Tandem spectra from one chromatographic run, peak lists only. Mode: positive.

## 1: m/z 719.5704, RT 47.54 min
strong (>30%): 184.0870
medium (5-30%): 184.7905 309.3757 683.7731 701.8348 707.7731
weak (<5%): 310.3378 489.4457 516.5614 562.8785 578.7693 604.9115 621.8080 659.7607 660.6918 661.7772 669.4408 700.8832 702.8550 708.4535

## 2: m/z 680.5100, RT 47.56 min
strong (>30%): 184.0732
medium (5-30%): 185.0768 186.0776
weak (<5%): 124.9998

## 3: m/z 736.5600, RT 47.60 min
strong (>30%): 551.6793
medium (5-30%): 184.1553 549.7460 550.7590 595.7460 678.7312 718.7534
weak (<5%): 533.9606 552.6442 601.8328 624.6807 637.9711 638.7677 655.8323 660.8446 673.8315 676.8108 691.8586 701.9694 709.0240 719.8987 727.9874

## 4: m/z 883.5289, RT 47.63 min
strong (>30%): 283.0606 601.6661 623.6932
medium (5-30%): 622.7042 641.7011
weak (<5%): 265.0751 283.9683 621.6456 624.6874 865.8202

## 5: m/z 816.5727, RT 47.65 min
strong (>30%): 631.7548 798.8284
medium (5-30%): 184.1763 478.3382 534.3719 562.5230 575.6794 599.7717 632.7192 686.7810 717.5897 729.7250 731.6389 757.7325 773.7426 780.7665 782.9088 784.8120 792.2997 798.0922 799.9231
weak (<5%): 744.8253

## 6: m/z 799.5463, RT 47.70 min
strong (>30%): 184.0731
medium (5-30%): 185.0761 571.5086 616.4996 627.5374
weak (<5%): 160.1662 162.9459 223.9706 429.9042 458.0884 463.0377 567.2814 590.0966 717.4225 741.7354

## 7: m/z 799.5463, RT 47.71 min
strong (>30%): 339.3607 627.7609 781.6982
medium (5-30%): 184.1447 363.3689 559.6841 701.7866 707.8523 712.8401 723.7219 725.6674 740.7222 741.6864 743.6438 763.7606 782.6349
weak (<5%): 224.0400 461.3855 614.8862 641.7579 696.6959 714.4856

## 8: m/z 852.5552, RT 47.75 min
strong (>30%): 496.3568 834.7090
medium (5-30%): 184.1166 469.7632 472.3958 493.5923 513.5201 559.9643 566.7435 591.7600 667.5427 679.7600 690.6151 725.6555 740.8274 757.9264 775.9520 794.9653 803.3483 817.9314 835.4299 838.1780

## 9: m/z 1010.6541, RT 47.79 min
strong (>30%): 506.7687 992.9696
medium (5-30%): 524.5343 549.8112 830.9004 848.8408 993.8771
weak (<5%): 309.3724 495.4828 564.5795 668.8544 686.4824 697.6661 726.8485 772.8304 811.4609 816.8530 861.5505 892.6685 906.9628 921.0890 931.7969

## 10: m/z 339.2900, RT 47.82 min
strong (>30%): 81.0901 109.1392 121.1193 123.1407 135.1771 151.1938 165.1937
medium (5-30%): 142.1157 167.1053 180.1325 223.2504 266.1290 282.3303 311.8024

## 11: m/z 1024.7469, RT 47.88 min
strong (>30%): 227.2004 255.2317 283.2632
weak (<5%): 95.0856 99.0441 109.1011 111.0441 125.0600 133.0858 155.0702 309.2780

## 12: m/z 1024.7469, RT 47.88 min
strong (>30%): 255.2874 1008.0072
medium (5-30%): 255.9416 284.2473 515.5087 1007.0208
weak (<5%): 243.1498 299.3185 331.2065 359.4452 387.4263 415.4992 487.4908 531.6179 543.5756 559.5802 587.6841 675.6301 725.7810 769.8801 781.8041 1008.8820

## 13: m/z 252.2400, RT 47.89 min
strong (>30%): 138.1670 153.1914 180.2180
medium (5-30%): 140.1278 181.0297
weak (<5%): 113.1235 140.9129 154.0305 155.1532

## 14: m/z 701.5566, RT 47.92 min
strong (>30%): 184.1510
medium (5-30%): 185.1564 684.7372
weak (<5%): 642.5956 643.7126 683.7345 685.6460

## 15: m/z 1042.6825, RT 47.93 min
strong (>30%): 556.6761 880.8478
medium (5-30%): 498.4625 538.6950 718.7815 821.6670 951.8574 1025.0516
weak (<5%): 520.6739 557.5029 717.3147 719.4987 821.0204 879.8479 895.9160 913.0380 950.0762 1026.0056 1027.0819

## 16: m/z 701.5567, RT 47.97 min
strong (>30%): 184.0921
medium (5-30%): 184.7751 683.7142
weak (<5%): 442.2303 641.6855 642.6113

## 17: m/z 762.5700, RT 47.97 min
strong (>30%): 577.7136
medium (5-30%): 184.1934 575.7220 576.7697 578.4028 621.7784 704.7821 744.8037
weak (<5%): 185.1665 475.5219 476.5299 603.7029 703.8740 719.7595

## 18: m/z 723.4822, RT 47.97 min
strong (>30%): 184.0731 540.4739
medium (5-30%): 185.0769 664.4667
weak (<5%): 95.0855 103.0378 146.9812 152.1342 186.0778 283.2740 303.2066 333.2454 337.1925 416.1577 431.8307 434.4395 450.3945 458.0788 459.8118 560.5824 658.5048 706.1672

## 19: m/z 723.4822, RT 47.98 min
strong (>30%): 664.6688 705.7554
medium (5-30%): 184.1105 364.3981 390.4797 538.7091 540.7407 596.5133 663.6249 704.7318
weak (<5%): 185.0567 463.1645 482.5215 523.6892 581.6726 625.7712 647.6108 659.8795 665.7377 679.6824 694.1979 706.7548

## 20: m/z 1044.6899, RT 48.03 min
strong (>30%): 556.7827 557.7542 558.7617 720.8645 882.1573 882.9012
medium (5-30%): 539.8023 540.8196 719.0322 719.8876 881.0508 952.8319 953.9141 1027.1100
weak (<5%): 309.6636 538.9818 559.7693 560.5618 878.8755 897.5583 952.0015 1033.2324

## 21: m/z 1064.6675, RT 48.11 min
strong (>30%): 902.9216 903.9036

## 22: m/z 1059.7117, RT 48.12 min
strong (>30%): 632.2036 689.6128 690.6316 704.8005 764.1786 764.8761 838.9458 940.7920 1042.1643 1043.3414
medium (5-30%): 616.4775 634.5750 736.0009 745.4292 810.7290 838.0402 913.4043 924.0350 946.7789 948.0637 956.0593 1020.0784

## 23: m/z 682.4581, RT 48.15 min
strong (>30%): 342.4257 525.6357 619.5812 637.6899 664.8641 665.6818
medium (5-30%): 184.1667 185.2228 186.1782 430.3010 523.7307 524.7095 541.5793 570.7997 601.6693 624.7865 626.6196 636.9464 639.3422 647.7596 650.7684 664.0892

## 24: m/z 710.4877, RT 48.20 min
strong (>30%): 553.3075 591.3594 647.4219
medium (5-30%): 184.0733 497.2447 535.2966 609.3696 665.4311
weak (<5%): 185.0769 186.0777 439.2037 479.2348 495.2654 551.3290

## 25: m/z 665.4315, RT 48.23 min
strong (>30%): 609.6152 647.6694
medium (5-30%): 591.6171
weak (<5%): 553.6679 607.6570 608.7534 610.5012 648.5739

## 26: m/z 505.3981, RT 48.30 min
strong (>30%): 487.7389
medium (5-30%): 121.0401 124.0456 234.0212 283.2817 284.2357 289.3362 335.3430 375.7379 379.3751 415.7812 441.8118 448.8120 461.4680 469.7152 471.5500 497.2120
weak (<5%): 245.2970 403.8725 417.8794 460.5026 490.8408

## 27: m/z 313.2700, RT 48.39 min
strong (>30%): 239.3014 257.2975
medium (5-30%): 83.0069 109.0883 139.0885 197.2180 205.2115 295.3549
weak (<5%): 69.0926 103.1054 149.1493 191.0291 201.2423 209.9984 217.2580 237.2610 240.0773 258.2480 296.1812

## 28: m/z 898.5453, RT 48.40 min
strong (>30%): 704.7356
medium (5-30%): 713.9586 880.9954 881.9586
weak (<5%): 363.3445 563.8901 578.8280 605.8685 625.5466 626.5841 634.6080 638.9060 705.6222 735.1718 769.2275 787.0009 838.6434 840.9459 863.2529 866.9827 873.2206 879.9700

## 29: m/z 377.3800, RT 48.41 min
strong (>30%): 167.2035
medium (5-30%): 121.1444 139.0750 177.2290 193.2176 261.1907 265.3161 360.3407
weak (<5%): 192.1521 261.8803 291.3582

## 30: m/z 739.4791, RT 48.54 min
strong (>30%): 184.1313 599.7928 681.7581 722.7471 723.7887
medium (5-30%): 459.5200 483.5515 488.6995 500.5491 581.7540 598.6623 608.9806 615.7274 641.8418 661.6080 677.8025 680.7778 682.9323 683.8549 694.5677 695.7422 721.8607

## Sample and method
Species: Homo sapiens
Acquired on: LTQ Orbitrap Velos
Treatment: mock infection
Method: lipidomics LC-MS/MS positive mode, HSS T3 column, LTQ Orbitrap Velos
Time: 0 h
Material: primary human airway epithelial cells
Dataset: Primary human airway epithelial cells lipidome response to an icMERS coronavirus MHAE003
